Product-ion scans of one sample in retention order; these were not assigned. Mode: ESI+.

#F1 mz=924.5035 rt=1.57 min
strong (>30%): 922.014
medium (5-30%): 862.832 677.977 598.904 433.949 250.906
weak (<5%): 861.711 851.607 803.010 790.019 741.404 705.989 686.893 565.982 539.878 456.040 321.948 256.971

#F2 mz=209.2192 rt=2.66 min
strong (>30%): 207.173 207.134 207.097 193.122 191.213 189.961 189.163 175.109 163.108 162.058 159.993 158.064 151.070 150.878 149.096 148.022 135.124 125.099 123.082 116.023 109.061 99.044

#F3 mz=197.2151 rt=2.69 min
strong (>30%): 179.106 133.100
medium (5-30%): 195.173 180.108 178.089 167.107 161.092 155.029 151.076 151.034 137.058 135.114 134.955 132.040 121.064 118.081 114.034 112.042 107.083 105.070 103.056 99.018

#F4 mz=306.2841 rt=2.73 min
strong (>30%): 304.197 289.177 289.118 287.165 271.097 263.286 259.087 247.166 245.159 241.095 233.111 232.993 227.121 227.070 217.996 209.116 180.110 176.006 172.093 169.095 164.084 152.955

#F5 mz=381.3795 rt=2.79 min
strong (>30%): 306.129 185.113
medium (5-30%): 379.174 364.115 363.184 335.159 279.133 271.100 242.090 222.119 219.091 214.080 195.131 195.099 189.089 183.096 180.067 167.068 149.094 125.058 109.100 97.068

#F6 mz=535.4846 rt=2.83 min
strong (>30%): 533.287 533.202 517.213 459.689 422.254 359.157 349.908 323.127 307.138 306.131 287.162 281.062 254.109 253.101 214.071 208.108 195.117 141.007 138.968 135.091 121.063
medium (5-30%): 375.080

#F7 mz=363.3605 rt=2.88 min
strong (>30%): 361.162 361.123 348.187 343.130 301.071 291.190 250.117 229.073 218.099 211.062 196.074 165.090
medium (5-30%): 322.171 300.115 269.145 263.101 257.085 190.090 149.062 147.082 109.100 95.053

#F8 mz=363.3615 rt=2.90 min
strong (>30%): 361.198 361.164
medium (5-30%): 361.231 347.183 347.148 345.164 343.160 311.168 306.133 303.118 301.138 289.123 285.153 222.119 215.141 215.109 211.063 195.056 147.041 123.079 119.084 107.085

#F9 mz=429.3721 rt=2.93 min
strong (>30%): 353.102 209.043 205.048
medium (5-30%): 427.215 427.167 413.158 411.151 367.188 363.148 349.200 331.101 260.127 249.077 238.103 235.092 190.024 177.094 175.039 169.056 149.098 147.078 145.025

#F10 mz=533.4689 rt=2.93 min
strong (>30%): 531.255 480.275 473.208 473.175 413.168 323.144 306.129 301.076 300.081 298.197 295.206 292.149 254.094 238.125 220.142 209.073 205.122 192.074 175.083 147.086 137.061 121.100

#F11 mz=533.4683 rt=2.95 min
strong (>30%): 531.234 516.343 491.190 475.183 473.178 448.164 417.225 413.155 367.138 333.166 329.165 322.155 297.155 292.083 281.140 279.112 277.135 260.129 171.116 159.113 151.075 149.098

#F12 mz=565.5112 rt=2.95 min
strong (>30%): 563.255 562.252 548.214 505.206 483.175 390.168 336.171 327.154 287.100 255.098 253.153 253.119 229.127 219.140 217.088 216.117 195.136 187.110 159.077 147.077 137.061 109.098

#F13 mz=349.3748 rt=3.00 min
strong (>30%): 347.180
medium (5-30%): 347.256 331.155 317.161 285.155 270.142 263.133 247.136 241.124 232.084 187.151 179.103 179.068 174.099 164.066 155.096 137.056 130.085 115.054 110.103 109.100 95.088

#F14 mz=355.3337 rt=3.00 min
strong (>30%): 353.229 209.043
medium (5-30%): 353.152 343.096 327.156 323.130 295.140 290.141 275.163 271.063 207.025 205.091 204.185 201.132 193.047 190.044 187.083 183.034 181.071 177.057 147.115 52.938

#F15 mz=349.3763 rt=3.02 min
strong (>30%): 347.182
medium (5-30%): 347.142 331.190 331.117 317.173 313.173 295.229 277.215 271.095 270.064 252.104 251.154 207.137 195.136 189.108 189.090 179.069 177.092 171.101 151.110 130.085 109.099

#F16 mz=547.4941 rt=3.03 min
strong (>30%): 545.293 530.307 489.214 487.195 460.477 429.190 410.200 388.174 322.182 309.133 291.156 253.095 249.110 249.088 238.119 235.005 211.154 208.061 189.093 189.058 143.088 109.110

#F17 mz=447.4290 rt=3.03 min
strong (>30%): 400.216 387.194 333.172 303.083 231.024
medium (5-30%): 445.295 445.216 445.172 431.211 429.116 400.173 328.103 289.162 287.161 279.084 233.083 188.082 188.058 175.071 147.080 147.023 60.966

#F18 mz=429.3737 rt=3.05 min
strong (>30%): 353.101 209.044 205.048
medium (5-30%): 427.215 384.151 357.094 354.104 349.198 235.096 223.059 211.051 210.046 207.027 206.053 193.049 190.024 176.040 175.038 145.026
weak (<5%): 383.152 191.028 177.096

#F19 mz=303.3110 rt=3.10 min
strong (>30%): 301.226 301.142 287.162 285.166 277.112 264.132 257.127 253.181 251.163 245.155 243.088 222.076 189.124 189.090 171.074 163.074 158.062 145.098 137.059 122.098 117.070 109.061

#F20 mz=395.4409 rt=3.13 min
strong (>30%): 393.220
medium (5-30%): 393.181 379.113 368.129 362.104 349.126 344.864 335.652 331.079 326.673 313.190 252.065 231.176 200.131 195.100 175.077 175.034 171.077 163.114 153.074 151.072 123.136

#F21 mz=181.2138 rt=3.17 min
strong (>30%): 170.092 165.091 163.109 158.056 149.055 143.976 141.959 136.116 135.116 122.102 121.103 121.062 101.002
medium (5-30%): 164.116 160.070 148.063 135.067 134.984 125.065 116.976 103.001 91.057

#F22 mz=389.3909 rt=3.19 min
strong (>30%): 387.179 387.125 373.197 349.115 344.133 321.651 313.143 309.203 307.192 293.210 289.181 273.143 273.108 263.127 243.171 221.156 207.055 190.119 173.142 152.106 149.025 107.089

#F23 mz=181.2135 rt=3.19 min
strong (>30%): 163.110 145.102 135.117 107.084
medium (5-30%): 167.067 163.072 153.129 147.110 141.023 139.074 137.059 136.118 126.052 121.060 119.084 115.020 113.976 108.085 105.070 101.004 94.072 93.065

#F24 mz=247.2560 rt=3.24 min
strong (>30%): 245.108 237.100 221.111 204.148 204.106 203.140 203.106 201.120 193.089 187.093 184.090 183.096 175.066 172.077 160.012 151.084 145.104 119.088 116.110 112.039
medium (5-30%): 227.178 161.101

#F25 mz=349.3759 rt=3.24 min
strong (>30%): 347.183
medium (5-30%): 331.186 304.161 303.152 288.183 273.181 273.145 269.113 263.090 207.095 201.085 171.085 153.055 142.075 133.063 132.080 130.086 123.081 119.087 105.067 98.095 95.089

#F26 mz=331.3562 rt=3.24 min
strong (>30%): 329.170 311.213
medium (5-30%): 324.074 315.214 313.177 285.160 270.287 269.107 254.071 248.718 247.161 224.142 214.088 211.117 211.082 195.118 189.126 181.130 174.125 145.126 117.070 107.087

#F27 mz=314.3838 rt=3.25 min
strong (>30%): 312.212 299.193 296.213 295.225 280.189 269.110 237.143 234.171 213.054 201.131 201.050 181.114 175.060 169.123 164.140 154.070 139.113 138.126 133.063 123.114 107.088 95.050

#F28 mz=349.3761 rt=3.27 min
strong (>30%): 347.183
medium (5-30%): 329.176 315.194 311.168 303.157 299.118 290.222 272.184 269.112 263.102 261.117 259.169 247.119 214.117 211.809 208.121 190.091 173.097 164.075 155.077 155.040 131.089

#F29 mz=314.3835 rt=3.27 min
strong (>30%): 312.206 312.159 312.116 298.217 297.211 296.212 294.215 281.106 277.216 273.190 269.114 249.151 237.147 208.104 201.132 166.150 151.141 138.126 133.100 121.103 105.066 97.065

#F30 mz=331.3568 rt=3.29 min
strong (>30%): 329.173 329.087 314.183 313.172 311.224 301.118 297.157 281.107 271.174 258.246 252.112 217.129 206.111 199.001 198.143 189.083 174.858 174.098 169.991 156.100 129.074
medium (5-30%): 273.183

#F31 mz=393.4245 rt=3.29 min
strong (>30%): 391.210
medium (5-30%): 375.989 375.209 348.112 341.186 289.149 283.081 262.155 255.135 253.067 251.140 247.130 241.962 239.175 235.094 207.115 196.087 183.077 177.072 158.067 149.023 138.097

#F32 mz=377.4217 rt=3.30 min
strong (>30%): 375.214 333.200 289.138
medium (5-30%): 363.058 361.235 361.199 353.306 320.118 299.112 297.089 274.184 231.094 223.133 222.109 207.141 193.051 189.123 156.090 155.107 151.075 141.059 123.116

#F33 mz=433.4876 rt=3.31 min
strong (>30%): 431.204 393.221 382.934 292.147 287.086 283.094 282.184 281.182 269.116 256.121 247.129 228.112 167.068 154.085 153.072
medium (5-30%): 415.208 387.182 355.673 323.115 287.173 281.229 137.135

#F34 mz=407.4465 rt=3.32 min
strong (>30%): 405.226 383.167 373.198 369.126 333.264 332.192 331.184 323.188 309.201 299.121 279.157 265.150 220.089 181.135 181.055 177.982 160.130 149.052 147.117 115.036 110.034 107.054

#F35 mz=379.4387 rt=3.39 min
strong (>30%): 377.228 377.190 107.083
medium (5-30%): 377.298 343.243 341.215 332.219 303.155 281.139 279.207 277.100 276.207 260.203 253.083 221.117 217.094 200.159 199.132 168.916 153.099 150.100 141.091

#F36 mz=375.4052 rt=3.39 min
strong (>30%): 373.197 349.214 320.125 304.063 297.154 277.221 275.199 275.116 260.203 250.173 249.147 243.192 218.149 205.132 189.011 173.115 161.096 147.118 139.108 130.097 101.005 98.097

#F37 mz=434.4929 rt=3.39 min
strong (>30%): 432.225 432.160 402.234 401.142 399.198 386.281 374.265 344.213 281.185 250.050 247.148 243.102 235.182 233.154 229.052 211.056 193.048 186.061 184.039 159.077 145.102 145.061

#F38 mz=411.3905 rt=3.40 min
strong (>30%): 409.253 409.209 409.166 331.182
medium (5-30%): 373.194 371.162 336.282 333.205 324.103 314.176 304.039 271.125 229.159 222.156 205.081 205.051 203.148 160.130 159.082 145.104 143.081 123.087

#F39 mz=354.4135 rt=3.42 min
strong (>30%): 352.215 344.209 335.215 317.208 307.123 306.175 301.210 297.082 292.179 276.196 275.206 273.011 261.121 247.173 209.044 187.109 174.098 169.098 153.093 135.077 118.946 107.088

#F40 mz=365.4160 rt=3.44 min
strong (>30%): 363.249 363.210 363.183 345.087 287.174 275.138 234.093 222.882 219.101 215.148 201.128 196.956 196.086 188.139 187.150 174.978 169.130 165.127 165.089 164.076 159.121 132.995

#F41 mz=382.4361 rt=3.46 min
strong (>30%): 380.249 318.240
medium (5-30%): 379.246 339.132 336.112 319.242 304.222 288.231 277.159 276.198 261.210 260.195 234.050 233.183 208.120 193.092 186.132 180.115 175.088 155.108 148.071 146.817

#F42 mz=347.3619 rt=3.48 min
strong (>30%): 345.242 345.168 301.139
medium (5-30%): 333.112 332.201 331.192 329.172 321.112 303.174 302.140 292.112 287.165 287.119 250.216 207.102 206.089 189.088 171.097 163.108 141.092 111.046 109.063

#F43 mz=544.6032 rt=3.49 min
strong (>30%): 513.248 507.997 463.188 458.306 450.245 435.009 414.222 403.175 402.289 384.213 291.152 212.068 205.062 179.088 170.116 164.106 148.126 135.123 125.095 121.101 107.075 71.052

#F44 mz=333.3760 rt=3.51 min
strong (>30%): 331.190 331.151 315.196 213.161 207.099 205.121 203.112
medium (5-30%): 295.230 291.190 289.179 285.175 271.105 263.123 240.038 220.151 218.160 209.113 188.086 178.992 156.056 152.114 141.090

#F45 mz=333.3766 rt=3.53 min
strong (>30%): 331.186
medium (5-30%): 331.068 322.049 319.222 317.205 313.176 301.143 290.107 285.224 273.141 273.108 253.163 227.101 223.115 205.122 194.984 142.101 142.075 141.054 104.060 93.066 92.114

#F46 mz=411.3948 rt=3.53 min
strong (>30%): 409.213 393.151 375.213 352.286 333.207 332.192 331.186 265.105 263.087 213.123 193.047 179.110 167.027
medium (5-30%): 309.931 285.208 265.154 251.100 250.186 212.140 194.137 194.051 182.118

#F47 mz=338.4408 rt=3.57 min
strong (>30%): 336.221 323.046 322.047
medium (5-30%): 335.229 319.227 311.217 294.051 293.148 291.191 273.185 247.162 233.162 195.148 183.086 177.078 176.011 173.134 167.967 167.029 137.097 133.063 120.028

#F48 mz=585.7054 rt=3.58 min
strong (>30%): 114.127
medium (5-30%): 583.255 480.169 470.746 459.239 424.106 409.238 375.217 372.194 368.292 347.183 333.204 309.181 292.197 291.198 288.155 256.209 255.205 204.038 196.110 181.123 143.108

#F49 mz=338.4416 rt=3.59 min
strong (>30%): 336.220 322.045
medium (5-30%): 327.108 323.055 320.228 319.229 291.196 273.182 259.162 255.180 244.218 209.113 205.119 189.168 185.015 177.025 176.007 151.083 147.118 147.089 146.032 135.047

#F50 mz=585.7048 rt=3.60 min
strong (>30%): 114.127
medium (5-30%): 528.482 517.394 511.604 374.204 357.206 347.180 344.177 333.251 333.203 290.185 285.144 279.065 263.078 255.202 250.108 243.056 241.054 185.097 184.097 177.057 133.100

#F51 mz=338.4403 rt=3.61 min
strong (>30%): 336.221 322.046
medium (5-30%): 325.053 323.052 319.225 293.053 291.193 273.188 266.059 256.979 253.147 235.168 199.140 197.157 197.048 185.129 176.010 175.146 173.124 151.112 147.114 105.041

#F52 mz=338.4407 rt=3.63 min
strong (>30%): 322.047
medium (5-30%): 336.248 336.222 325.056 323.052 294.050 292.029 291.192 264.043 227.175 226.919 209.131 194.015 191.152 183.115 177.016 176.010 174.099 171.100 161.099 145.100 137.092

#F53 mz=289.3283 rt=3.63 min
strong (>30%): 275.104 263.165 257.187 246.087 241.109 235.094 235.052 219.178 218.093 206.101 181.059 162.129 161.097 160.131 147.119 147.005 145.105 144.103 133.117 133.064 119.047 115.055

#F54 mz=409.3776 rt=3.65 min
strong (>30%): 333.202
medium (5-30%): 407.260 407.233 407.183 386.196 362.138 357.214 334.205 329.177 327.188 284.073 247.134 247.090 235.172 235.088 225.112 202.095 193.047 189.126 163.040 121.099 110.977

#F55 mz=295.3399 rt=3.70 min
strong (>30%): 293.241 293.214 293.082 278.059 277.179 276.201 275.197 239.175 223.134 161.134 160.132 145.099 143.087 135.078
medium (5-30%): 265.060 261.062 183.070 171.098 144.065 141.067 119.087 100.084

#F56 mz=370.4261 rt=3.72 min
strong (>30%): 368.243 367.182 345.141 333.193 301.171 295.188 292.189 290.190 239.072 213.148 157.098 131.079
medium (5-30%): 337.233 327.145 319.231 289.178 234.976 214.989 193.050 181.123 136.994 116.068

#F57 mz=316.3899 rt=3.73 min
strong (>30%): 239.161
medium (5-30%): 314.221 302.124 296.223 273.184 240.163 225.047 218.119 204.220 182.000 169.098 162.974 162.109 162.056 161.105 142.095 135.115 135.082 133.069 121.082 111.117 105.075

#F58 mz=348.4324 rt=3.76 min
strong (>30%): 316.227 121.063
medium (5-30%): 346.254 331.186 330.211 317.227 295.135 273.186 273.145 249.102 247.128 235.098 204.118 180.158 164.076 149.092 147.075 133.110 125.108 122.068 109.065 91.052

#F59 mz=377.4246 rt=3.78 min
strong (>30%): 375.214
medium (5-30%): 358.230 342.235 317.164 299.151 266.176 263.246 263.091 261.181 251.169 247.143 240.088 239.081 211.086 210.105 205.082 195.098 149.072 137.099 120.020 112.076 98.961

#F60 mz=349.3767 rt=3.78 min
strong (>30%): 317.230 316.226
medium (5-30%): 347.182 319.128 313.098 274.979 273.143 263.285 237.165 235.109 234.162 204.103 202.133 189.084 138.090 122.067 121.064 107.009
weak (<5%): 301.129 285.134 246.150 140.106

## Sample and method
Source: Cyanobacteria
Acquired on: maXis
Preparation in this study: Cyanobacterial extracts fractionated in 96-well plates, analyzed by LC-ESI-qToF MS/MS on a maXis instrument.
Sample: method: LC-ESI-qToF MS/MS, maXis
Title: Cyanobacteria
